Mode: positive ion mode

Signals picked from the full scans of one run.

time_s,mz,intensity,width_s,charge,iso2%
1091,217.862,1.5e1,5,-,-
1091,108.962,1.1e1,6,-,-
1092,263.867,4.4e1,17,-,-
1092,244.872,2.7e1,9,-,-
1092,218.873,1.2e1,3,-,-
1092,151.954,6.9e0,8,-,-
1092,687.584,6.1e0,7,-,-
1093,285.885,2.1e1,4,-,-
1093,118.946,1.0e1,6,-,-
1093,453.785,2.3e1,7,-,-
1093,410.780,1.2e1,4,-,-
1094,248.870,1.0e1,4,-,-
1094,169.985,1.0e1,3,-,-
1094,126.968,2.0e1,4,-,-
1094,131.974,1.4e1,8,-,-
1095,138.981,1.4e1,4,-,-
1095,415.751,1.1e1,3,-,-
1095,135.943,9.1e0,3,-,-
1095,153.948,5.8e0,4,-,-
1095,241.881,2.8e1,5,-,-
1096,363.790,4.3e1,3,-,-
1096,235.872,1.7e1,13,-,-
1096,130.006,6.1e0,5,-,-
1096,129.957,9.1e0,4,-,-
1097,146.936,1.2e1,3,-,-
1097,239.882,6.1e0,4,-,-
1097,247.946,6.1e0,4,-,-
1097,100.511,1.2e1,2,-,-
1097,171.991,1.2e1,4,-,-
1097,364.783,1.0e1,4,-,-
1098,118.943,2.5e1,4,-,-
1098,291.866,1.5e1,5,-,-
1098,208.941,6.1e0,3,-,-
1099,143.960,4.9e1,6,-,-
1099,131.933,1.7e1,7,-,-
1099,256.897,1.4e1,4,-,-
1099,235.867,1.3e1,6,-,-
1099,238.366,6.1e0,6,-,-
1099,138.969,1.0e1,7,-,-
1099,410.764,9.1e0,5,-,-
1099,100.929,8.7e0,6,-,-
1100,244.869,1.3e1,4,-,-
1100,163.943,8.1e0,4,-,-
1102,408.780,2.8e1,5,-,-
1102,259.893,2.5e1,3,-,-
1103,130.010,7.8e0,11,-,-
1103,145.933,4.5e1,3,-,-
1103,241.890,2.3e1,4,-,-
1103,163.935,8.6e0,3,-,-
1104,159.969,3.8e1,5,-,-
1104,158.003,1.8e1,11,-,-
1105,118.945,3.6e1,5,-,-
1105,235.869,1.1e1,5,-,-
1105,129.960,9.1e0,6,-,-
1105,143.961,4.4e1,12,-,-
1105,234.946,6.1e0,3,-,-
1106,108.972,8.1e0,4,-,-
1106,110.022,9.1e0,3,-,-
1106,125.962,7.1e0,7,-,-
1106,124.954,6.4e0,5,-,-
1107,117.934,3.1e1,3,-,-
1107,111.016,1.1e1,2,-,-
1107,169.981,7.1e0,5,-,-
1107,131.927,6.1e0,5,-,-
1107,111.022,1.5e1,5,-,-
1107,149.951,1.2e1,2,-,-
1108,100.931,1.4e1,10,-,-
1108,145.930,3.9e1,8,-,-
1108,263.868,2.5e1,4,-,-
1108,135.946,2.1e1,11,-,-
1108,146.937,1.7e1,5,-,-
1108,163.942,1.2e1,7,-,-
1108,156.965,7.1e0,3,-,-
1108,299.898,6.1e0,4,-,-
1109,246.868,4.9e1,7,-,-
1109,100.507,1.2e1,10,-,-
1109,247.859,1.1e1,4,-,-
1111,159.966,2.8e1,6,-,-
1111,131.974,8.1e0,5,-,-
1112,129.953,7.1e0,4,-,-
1112,154.969,2.0e1,5,-,-
1112,149.957,5.9e0,5,-,-
1113,235.872,1.6e1,4,-,-
1113,140.996,1.1e1,4,-,-
1114,338.856,9.1e0,4,-,-
1115,154.964,9.3e0,5,-,-
1115,101.965,9.1e0,6,-,-
1116,246.863,4.2e1,4,-,-
1116,258.887,4.9e1,5,-,-
1117,119.943,6.1e0,7,-,-
1117,142.966,4.2e1,6,-,-
1117,186.959,4.1e1,15,-,-
1117,145.935,4.0e1,3,-,-
1117,512.825,1.1e1,5,-,-
1118,244.876,1.3e1,3,-,-
1119,145.928,3.9e1,6,-,-
1119,186.955,3.2e1,6,-,-
1119,112.953,9.1e0,6,-,-
1119,156.965,8.1e0,6,-,-
1120,114.972,1.8e1,4,-,-
1120,139.962,2.9e1,8,-,-
1121,408.787,2.1e1,12,-,-
1121,114.964,1.8e1,8,-,-
1121,338.827,6.1e0,4,-,-
1122,146.935,2.7e1,14,-,-
1122,246.862,2.7e1,3,-,-
1123,235.868,1.5e1,10,-,-
1123,117.938,4.5e1,18,-,-
1123,159.971,2.0e1,8,-,-
1124,143.961,3.6e1,14,-,-
1124,182.974,2.4e1,4,-,-
1124,100.933,2.1e1,9,-,-
1124,263.862,1.9e1,5,-,-
1124,140.998,8.1e0,5,-,-
1125,453.772,1.0e1,5,-,-
1126,106.996,6.1e0,6,-,-
1126,145.931,5.1e1,23,-,-
1126,146.941,2.3e1,6,-,-
1127,119.943,1.0e1,5,-,-
1127,111.972,9.1e0,7,-,-
1128,158.000,1.1e1,5,-,-
1128,149.951,6.1e0,5,-,-
1128,139.966,3.0e1,4,-,-
1128,184.982,1.3e1,5,-,-
1129,128.953,5.2e1,13,-,-
1130,142.959,2.9e1,10,-,-
1130,408.794,1.6e1,5,-,-
1130,107.952,2.4e1,21,-,-
1131,114.969,1.4e1,5,-,-
1131,453.781,1.0e1,3,-,-
1131,363.786,9.5e0,3,-,-
1132,163.946,1.9e1,6,-,-
1132,111.974,1.0e1,6,-,-
1134,143.961,3.9e1,23,-,-
1134,111.031,6.1e0,7,-,-
1135,246.860,1.9e1,5,-,-
1136,116.949,9.1e0,4,-,-
1136,158.000,7.1e0,5,-,-
1136,258.883,3.2e1,4,-,-
1137,135.946,4.2e1,32,-,-
1137,263.867,2.2e1,7,-,-
1137,453.785,1.1e1,3,-,-
1138,159.967,1.9e1,5,-,-
1139,143.958,3.0e1,4,-,-
1139,142.962,2.3e1,4,-,-
1139,112.960,8.1e0,4,-,-
1140,146.935,2.5e1,3,-,-
1140,111.981,6.8e0,7,-,-
1141,154.966,6.3e0,3,-,-
1142,142.965,1.9e1,4,-,-
1142,115.970,8.8e0,6,-,-
1142,101.968,7.7e0,3,-,-
1142,263.864,1.8e1,4,-,-
1143,258.886,1.9e1,4,-,-
1143,408.780,1.7e1,4,-,-
1143,114.969,1.4e1,3,-,-
1144,142.958,2.0e1,5,-,-
1144,102.017,6.1e0,3,-,-
1144,159.964,1.7e1,7,-,-
1145,128.953,5.0e1,13,-,-
1146,246.868,1.9e1,7,-,-
1146,145.931,5.0e1,4,-,-
1146,115.944,6.3e0,5,-,-
1149,195.917,1.3e1,5,-,-
1149,112.954,9.1e0,4,-,-
1150,106.990,8.1e0,5,-,-
1151,111.032,1.0e1,5,-,-
1151,146.934,2.3e1,8,-,-
1151,116.948,6.1e0,4,-,-
1152,100.934,1.6e1,10,-,-
1153,145.933,5.0e1,6,-,-
1153,186.961,2.5e1,7,-,-
1153,146.936,1.8e1,4,-,-
1153,182.964,1.4e1,3,-,-
1154,263.866,1.9e1,9,-,-
1154,408.780,1.6e1,3,-,-
1155,102.011,6.1e0,7,-,-
1156,163.940,2.2e1,9,-,-
1157,135.945,4.4e1,11,-,-
1157,142.962,2.1e1,12,-,-
1157,156.961,6.1e0,4,-,-
1158,146.936,2.4e1,10,-,-
1158,195.910,8.1e0,6,-,-
1158,112.960,7.1e0,6,-,-
1158,144.966,6.8e0,4,-,-
1158,163.945,1.9e1,7,-,-
1159,128.951,4.6e1,7,-,-
1160,145.934,4.9e1,9,-,-
1160,102.014,8.1e0,5,-,-
1160,115.971,6.1e0,5,-,-
1161,139.967,2.1e1,4,-,-
1161,128.954,4.0e1,7,-,-
1161,182.963,1.3e1,3,-,-
1162,262.857,1.6e1,6,-,-
1163,100.935,1.6e1,10,-,-
1164,111.023,6.1e0,2,-,-
1165,258.883,2.4e1,6,-,-
1167,262.856,1.3e1,3,-,-
